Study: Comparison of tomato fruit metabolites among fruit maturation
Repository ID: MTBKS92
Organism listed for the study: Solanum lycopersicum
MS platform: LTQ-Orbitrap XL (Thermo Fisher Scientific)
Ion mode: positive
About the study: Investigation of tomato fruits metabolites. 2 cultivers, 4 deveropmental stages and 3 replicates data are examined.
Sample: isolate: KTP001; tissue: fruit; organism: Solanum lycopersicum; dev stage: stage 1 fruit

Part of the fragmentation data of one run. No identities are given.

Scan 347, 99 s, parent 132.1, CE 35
m/z	intensité
85.9	1.000

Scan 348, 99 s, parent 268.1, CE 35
m/z	intensité
135.9	1.000

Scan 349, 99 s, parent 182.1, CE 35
m/z	intensité
136.0	0.236
164.9	1.000

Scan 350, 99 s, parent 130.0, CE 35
m/z	intensité
83.8	0.462
101.9	0.022
112.0	0.010
129.9	1.000

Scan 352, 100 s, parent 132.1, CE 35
m/z	intensité
85.8	1.000

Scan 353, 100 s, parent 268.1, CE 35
m/z	intensité
135.9	1.000

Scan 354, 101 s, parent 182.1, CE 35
m/z	intensité
136.0	0.231
164.9	1.000

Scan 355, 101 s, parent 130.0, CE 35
m/z	intensité
83.9	0.477
101.9	0.021
129.9	1.000

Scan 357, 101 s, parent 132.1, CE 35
m/z	intensité
85.8	1.000

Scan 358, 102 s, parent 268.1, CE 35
m/z	intensité
135.9	1.000

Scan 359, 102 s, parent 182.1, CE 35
m/z	intensité
136.0	0.239
164.9	1.000

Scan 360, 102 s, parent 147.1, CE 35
m/z	intensité
118.9	0.043
129.8	1.000
146.9	0.076
